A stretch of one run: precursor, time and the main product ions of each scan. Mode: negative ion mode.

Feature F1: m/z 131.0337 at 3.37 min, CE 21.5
tall (over 25%): 113.9247	99.9243	87.0436
medium (5 to 25%): 131.0336

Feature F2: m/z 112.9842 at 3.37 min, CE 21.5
tall (over 25%): 68.9942
medium (5 to 25%): 112.9842
short (up to 5%): 69.7865

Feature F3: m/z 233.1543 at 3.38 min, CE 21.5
tall (over 25%): 233.1543
medium (5 to 25%): 71.2288
short (up to 5%): 219.2885	116.9797	71.2322	71.2227	59.2435

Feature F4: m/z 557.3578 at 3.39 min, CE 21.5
tall (over 25%): 557.3572	288.2923
medium (5 to 25%): 447.3793	370.8034	363.9633	269.8158	165.9801	69.9141	61.9302

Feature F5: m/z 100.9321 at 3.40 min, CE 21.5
tall (over 25%): 100.9321
short (up to 5%): 59.0400

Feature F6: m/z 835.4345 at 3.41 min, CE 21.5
tall (over 25%): 129.0907	125.0229	115.0747	101.0592
medium (5 to 25%): 635.3337	533.2618	476.9859	421.1718

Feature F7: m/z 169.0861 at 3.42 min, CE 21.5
tall (over 25%): 169.0861	125.0959
medium (5 to 25%): 134.8927	119.9967	99.0521	71.0486

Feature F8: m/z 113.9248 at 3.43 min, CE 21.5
tall (over 25%): 113.9248
medium (5 to 25%): 97.9298	69.9976	68.9942
short (up to 5%): 112.0004	107.9766

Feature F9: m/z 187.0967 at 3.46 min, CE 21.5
tall (over 25%): 187.0967	125.0958	113.9249
medium (5 to 25%): 158.8927	99.9243	98.9378	97.9295
short (up to 5%): 159.8930	142.9279	142.8971

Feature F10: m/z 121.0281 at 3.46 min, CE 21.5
tall (over 25%): 121.0281
medium (5 to 25%): 70.8504
short (up to 5%): 100.8277	52.0363	50.8343

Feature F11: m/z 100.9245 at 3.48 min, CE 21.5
tall (over 25%): 100.9245
short (up to 5%): 71.2158

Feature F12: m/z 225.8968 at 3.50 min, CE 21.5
tall (over 25%): 96.8217	70.7552	70.7509
medium (5 to 25%): 180.8852	141.2108	123.9004	110.5674	96.6794	79.3781

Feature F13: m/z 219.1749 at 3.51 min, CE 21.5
tall (over 25%): 219.1748
short (up to 5%): 219.2185	219.1302

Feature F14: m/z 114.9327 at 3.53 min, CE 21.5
tall (over 25%): 114.9326	99.9243
medium (5 to 25%): 97.9296	70.9417	70.9375	68.9942

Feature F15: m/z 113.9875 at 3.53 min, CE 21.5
tall (over 25%): 97.9298	69.9976	68.9942
medium (5 to 25%): 113.9875	71.0010	70.9969

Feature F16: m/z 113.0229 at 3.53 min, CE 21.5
tall (over 25%): 68.9942

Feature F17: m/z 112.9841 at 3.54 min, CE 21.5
tall (over 25%): 68.9942
medium (5 to 25%): 112.9842

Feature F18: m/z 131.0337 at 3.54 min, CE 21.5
tall (over 25%): 113.9247	99.9242	87.0437
medium (5 to 25%): 131.0333	98.9379	85.0644	78.9619	53.9137

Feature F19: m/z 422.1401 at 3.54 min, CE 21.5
tall (over 25%): 377.1423	144.9217	115.9192	99.9243
medium (5 to 25%): 328.7260	319.2340	205.9539	184.1812	170.9221	100.9322

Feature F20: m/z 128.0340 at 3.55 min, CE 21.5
tall (over 25%): 128.0342	70.8850
medium (5 to 25%): 104.9195	99.9239	73.9163

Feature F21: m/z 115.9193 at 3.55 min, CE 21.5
tall (over 25%): 115.9193
medium (5 to 25%): 99.9243

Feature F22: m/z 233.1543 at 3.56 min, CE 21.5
tall (over 25%): 233.1542
medium (5 to 25%): 70.0017
short (up to 5%): 111.8503	83.0486	69.9974	57.0047

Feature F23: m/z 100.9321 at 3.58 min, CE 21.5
tall (over 25%): 100.9321	100.9245	99.9243
short (up to 5%): 100.9664	100.9012

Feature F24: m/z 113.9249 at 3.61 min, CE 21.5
tall (over 25%): 113.9248
medium (5 to 25%): 97.9298	69.9975	68.9942
short (up to 5%): 59.9336

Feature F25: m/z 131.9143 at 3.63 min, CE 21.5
tall (over 25%): 115.9193
medium (5 to 25%): 100.9320	99.9243

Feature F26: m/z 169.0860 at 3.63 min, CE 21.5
tall (over 25%): 125.0958
medium (5 to 25%): 169.0858	134.8934	71.0486

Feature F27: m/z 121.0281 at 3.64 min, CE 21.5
tall (over 25%): 121.0281
medium (5 to 25%): 71.2298	71.2262
short (up to 5%): 108.6950	92.1197	67.2583	55.5184	52.3146

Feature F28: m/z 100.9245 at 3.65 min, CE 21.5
tall (over 25%): 100.9245
medium (5 to 25%): 69.9611
short (up to 5%): 90.8622

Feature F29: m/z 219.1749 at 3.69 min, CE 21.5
tall (over 25%): 219.1749
short (up to 5%): 219.2184	219.0655	218.8490

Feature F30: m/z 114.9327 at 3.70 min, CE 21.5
tall (over 25%): 114.9326	99.9243
medium (5 to 25%): 97.9300	70.9388	68.9942
short (up to 5%): 107.9058	78.8943	62.0353

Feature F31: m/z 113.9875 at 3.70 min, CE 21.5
tall (over 25%): 97.9297	70.9976	69.9976	68.9942
medium (5 to 25%): 113.9878

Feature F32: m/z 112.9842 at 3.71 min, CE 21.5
tall (over 25%): 68.9942
medium (5 to 25%): 112.9842

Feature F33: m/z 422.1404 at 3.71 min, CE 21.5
tall (over 25%): 377.1407	144.9222	115.9192	99.9241
medium (5 to 25%): 116.9354	100.9322	96.0607	81.9149

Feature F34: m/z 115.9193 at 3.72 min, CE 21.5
tall (over 25%): 115.9193
medium (5 to 25%): 99.9243
short (up to 5%): 70.9025	70.8983

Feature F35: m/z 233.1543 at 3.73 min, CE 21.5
tall (over 25%): 233.1543
short (up to 5%): 188.9414	157.8903	93.9078	83.0487

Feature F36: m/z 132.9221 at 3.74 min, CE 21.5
tall (over 25%): 115.9193
medium (5 to 25%): 132.9221	100.9321
short (up to 5%): 116.9194

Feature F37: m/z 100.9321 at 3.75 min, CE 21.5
tall (over 25%): 100.9321
short (up to 5%): 83.1027

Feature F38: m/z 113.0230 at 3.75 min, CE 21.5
tall (over 25%): 68.9942

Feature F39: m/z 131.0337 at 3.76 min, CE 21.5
tall (over 25%): 131.0334	113.9247	99.9244	87.0437
medium (5 to 25%): 85.0646

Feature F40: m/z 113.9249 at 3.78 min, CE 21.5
tall (over 25%): 113.9249
medium (5 to 25%): 97.9299	69.9975	68.9942
short (up to 5%): 85.9370	54.8942

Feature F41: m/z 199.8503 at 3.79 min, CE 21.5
tall (over 25%): 199.8502
medium (5 to 25%): 70.0475
short (up to 5%): 156.8941	134.9406	99.9245	80.0859	70.0433	64.0356

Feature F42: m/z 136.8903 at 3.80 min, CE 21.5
tall (over 25%): 136.8905
medium (5 to 25%): 93.0445	93.0330
short (up to 5%): 63.0954

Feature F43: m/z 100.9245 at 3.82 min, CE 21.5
tall (over 25%): 100.9245
short (up to 5%): 67.9973

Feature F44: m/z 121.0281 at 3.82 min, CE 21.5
tall (over 25%): 121.0281
short (up to 5%): 101.9044	68.8990

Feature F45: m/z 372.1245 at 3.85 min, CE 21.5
tall (over 25%): 327.1274	144.9223	115.9191	99.9242
medium (5 to 25%): 315.8077	306.9439	200.8579	100.9320

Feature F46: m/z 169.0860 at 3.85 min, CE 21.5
tall (over 25%): 169.0862	125.0959	71.2260
medium (5 to 25%): 71.2300	60.4660	56.2071	55.4421	53.2262

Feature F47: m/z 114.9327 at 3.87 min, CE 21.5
tall (over 25%): 114.9327	99.9243
medium (5 to 25%): 97.9297	70.9207	70.9161	68.9942
short (up to 5%): 85.9615

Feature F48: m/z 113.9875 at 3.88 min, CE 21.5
tall (over 25%): 97.9299	69.9975	68.9942
medium (5 to 25%): 113.9871	72.9330	70.9992	70.9949	61.0609

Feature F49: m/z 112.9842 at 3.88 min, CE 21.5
tall (over 25%): 68.9942
medium (5 to 25%): 112.9842
short (up to 5%): 69.3488	69.3446

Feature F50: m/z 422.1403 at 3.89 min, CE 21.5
tall (over 25%): 377.1421	144.9226	115.9196	99.9242	71.0469
medium (5 to 25%): 345.3749	140.0281	52.0293

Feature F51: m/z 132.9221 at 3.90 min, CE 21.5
tall (over 25%): 115.9193
medium (5 to 25%): 132.9221	100.9320
short (up to 5%): 116.9196

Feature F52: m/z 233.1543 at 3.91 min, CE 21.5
tall (over 25%): 233.1544
short (up to 5%): 207.0625	188.9421	184.1474	175.0647

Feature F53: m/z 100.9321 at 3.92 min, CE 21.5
tall (over 25%): 100.9321
short (up to 5%): 83.9295	76.9882

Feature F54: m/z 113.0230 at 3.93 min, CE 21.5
tall (over 25%): 68.9942
short (up to 5%): 69.6123

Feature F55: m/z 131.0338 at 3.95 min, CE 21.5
tall (over 25%): 113.9248	99.9242	87.0436
medium (5 to 25%): 131.0338

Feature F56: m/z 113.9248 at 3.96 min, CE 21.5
tall (over 25%): 113.9249
medium (5 to 25%): 97.9299	70.0421	70.0378	69.9976	68.9942
short (up to 5%): 57.0884

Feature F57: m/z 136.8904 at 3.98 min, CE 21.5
tall (over 25%): 136.8903	69.0639
medium (5 to 25%): 93.0329
short (up to 5%): 96.9969	93.0447	64.0924

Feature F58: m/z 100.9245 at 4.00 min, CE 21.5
tall (over 25%): 100.9321	100.9245	99.9243
short (up to 5%): 100.9645	100.9577	100.9025

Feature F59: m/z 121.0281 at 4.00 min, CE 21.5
tall (over 25%): 121.0281
medium (5 to 25%): 71.2289	71.2246
short (up to 5%): 54.4943

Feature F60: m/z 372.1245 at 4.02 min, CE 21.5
tall (over 25%): 327.1268	144.9225	115.9193	99.9240
medium (5 to 25%): 334.6666	251.2637	212.9102	200.8586	143.8326	100.9322

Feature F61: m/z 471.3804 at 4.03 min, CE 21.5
tall (over 25%): 102.0544	71.2312	71.2273
medium (5 to 25%): 156.5979	111.4006	102.5620	76.3982	70.4096	52.6672

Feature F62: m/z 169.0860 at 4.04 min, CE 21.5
tall (over 25%): 169.0863	125.0958
medium (5 to 25%): 138.0947	125.0592

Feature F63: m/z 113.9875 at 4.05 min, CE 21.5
tall (over 25%): 97.9299	69.9976	68.9943
medium (5 to 25%): 113.9873	61.9138

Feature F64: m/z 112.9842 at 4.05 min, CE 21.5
tall (over 25%): 68.9942
medium (5 to 25%): 112.9842

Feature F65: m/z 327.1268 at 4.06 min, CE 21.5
tall (over 25%): 327.1269
medium (5 to 25%): 116.9267
short (up to 5%): 270.1487

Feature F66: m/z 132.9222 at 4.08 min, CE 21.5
tall (over 25%): 115.9193
medium (5 to 25%): 132.9222	100.9321
short (up to 5%): 116.9194

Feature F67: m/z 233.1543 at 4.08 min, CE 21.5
tall (over 25%): 233.1544
short (up to 5%): 188.9436	84.9821	84.9092	83.0486

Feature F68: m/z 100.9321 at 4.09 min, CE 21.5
tall (over 25%): 100.9321	100.9245	99.9243
short (up to 5%): 100.9678

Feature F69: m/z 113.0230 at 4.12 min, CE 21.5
tall (over 25%): 68.9942

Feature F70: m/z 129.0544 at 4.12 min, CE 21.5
tall (over 25%): 112.4706	99.9243	97.9296	89.2067	85.0279	71.2299	71.2263	71.2188	62.4306	61.6271

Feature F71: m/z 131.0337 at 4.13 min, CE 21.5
tall (over 25%): 131.0336	113.9250	99.9244	87.0437	71.0798
medium (5 to 25%): 85.0643	71.0756

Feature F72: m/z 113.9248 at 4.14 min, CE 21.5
tall (over 25%): 113.9249	69.9976	68.9942
medium (5 to 25%): 97.9298	69.9175	69.9132
short (up to 5%): 74.9719

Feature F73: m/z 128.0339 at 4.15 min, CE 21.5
tall (over 25%): 128.0340	71.2275
medium (5 to 25%): 92.8064	83.0536	71.2237	71.2214	68.0333	62.7206	54.2535

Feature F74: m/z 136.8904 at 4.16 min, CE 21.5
tall (over 25%): 136.8905
medium (5 to 25%): 93.0330
short (up to 5%): 130.1034	129.0320	93.0442	66.0946	64.9572

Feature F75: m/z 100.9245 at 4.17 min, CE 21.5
tall (over 25%): 100.9321	100.9245	99.9243
short (up to 5%): 100.9631

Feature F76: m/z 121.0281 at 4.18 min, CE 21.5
tall (over 25%): 121.0281	69.0642
short (up to 5%): 96.9996	70.0680

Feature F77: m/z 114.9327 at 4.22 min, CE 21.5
tall (over 25%): 114.9327	99.9243
medium (5 to 25%): 97.9300	70.9410	70.9368	68.9941

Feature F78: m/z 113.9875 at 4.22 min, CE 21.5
tall (over 25%): 97.9299	69.9976	68.9942
medium (5 to 25%): 113.9877

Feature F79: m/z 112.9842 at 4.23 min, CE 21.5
tall (over 25%): 68.9942
medium (5 to 25%): 112.9841

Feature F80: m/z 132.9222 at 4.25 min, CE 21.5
tall (over 25%): 115.9193
medium (5 to 25%): 132.9221
short (up to 5%): 116.9195	100.9321

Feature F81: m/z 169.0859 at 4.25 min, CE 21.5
tall (over 25%): 169.0860	125.0957
medium (5 to 25%): 134.8935	63.0793

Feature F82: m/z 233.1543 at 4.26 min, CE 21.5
tall (over 25%): 233.1543
short (up to 5%): 228.1802	216.0997	188.9418

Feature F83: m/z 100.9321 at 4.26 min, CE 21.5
tall (over 25%): 100.9321
short (up to 5%): 83.9289

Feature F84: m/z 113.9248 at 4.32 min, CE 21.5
tall (over 25%): 113.9248
medium (5 to 25%): 97.9296	70.0393	69.9976	68.9942
short (up to 5%): 77.0727	74.9854	52.9967

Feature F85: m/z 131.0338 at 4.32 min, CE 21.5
tall (over 25%): 113.9247	99.9242	70.9564
medium (5 to 25%): 131.0332	112.0775	109.0865	87.0435	55.0177

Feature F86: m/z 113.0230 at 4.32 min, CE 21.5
tall (over 25%): 68.9942

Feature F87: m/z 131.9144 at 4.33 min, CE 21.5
tall (over 25%): 115.9193
medium (5 to 25%): 100.9322	99.9243

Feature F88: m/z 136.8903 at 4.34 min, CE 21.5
tall (over 25%): 136.8905
medium (5 to 25%): 93.0441	93.0331
short (up to 5%): 116.8839	70.0689

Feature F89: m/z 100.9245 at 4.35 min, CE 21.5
tall (over 25%): 100.9245
short (up to 5%): 97.1151	73.0655	53.0829

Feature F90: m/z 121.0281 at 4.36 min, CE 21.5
tall (over 25%): 121.0281
short (up to 5%): 94.0283	92.0057

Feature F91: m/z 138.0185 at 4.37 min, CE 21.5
tall (over 25%): 138.0183
medium (5 to 25%): 108.0199	60.0381	56.0112

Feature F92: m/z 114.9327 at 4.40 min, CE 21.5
tall (over 25%): 114.9327	99.9243
medium (5 to 25%): 97.9301	70.9409	70.9366	68.9942
short (up to 5%): 84.9100	50.9127

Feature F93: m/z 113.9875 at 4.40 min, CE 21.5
tall (over 25%): 97.9298	69.9976	68.9941
medium (5 to 25%): 113.9878	56.9239

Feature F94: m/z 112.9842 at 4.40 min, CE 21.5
tall (over 25%): 68.9942
medium (5 to 25%): 112.9841

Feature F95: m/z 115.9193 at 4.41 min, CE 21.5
tall (over 25%): 115.9193
medium (5 to 25%): 99.9242
short (up to 5%): 70.9012	70.8967

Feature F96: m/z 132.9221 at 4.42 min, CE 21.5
tall (over 25%): 115.9193
medium (5 to 25%): 132.9221	100.9322
short (up to 5%): 116.9194

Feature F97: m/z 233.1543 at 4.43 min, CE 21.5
tall (over 25%): 233.1543
medium (5 to 25%): 71.2261
short (up to 5%): 198.5650	178.6837	95.1829	91.6942

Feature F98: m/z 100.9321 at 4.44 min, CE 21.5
tall (over 25%): 100.9321
short (up to 5%): 72.9116	71.0862

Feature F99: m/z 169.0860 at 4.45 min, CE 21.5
tall (over 25%): 169.0857	125.0958	71.2280
medium (5 to 25%): 129.5339	125.0598	101.1870	72.3238	71.2239	61.4522	54.7809

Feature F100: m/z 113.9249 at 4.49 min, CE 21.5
tall (over 25%): 113.9249	68.9942
medium (5 to 25%): 97.9299	69.9977
short (up to 5%): 81.9278

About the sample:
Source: Solanum lycopersicum
Mass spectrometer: Thermo Q Exactive Plus Orbitrap
Method: C30 reversed phase, negative mode
Extract: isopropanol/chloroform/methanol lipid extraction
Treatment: control (no waterlogging)
Material: roots
Strain: Moneymaker
This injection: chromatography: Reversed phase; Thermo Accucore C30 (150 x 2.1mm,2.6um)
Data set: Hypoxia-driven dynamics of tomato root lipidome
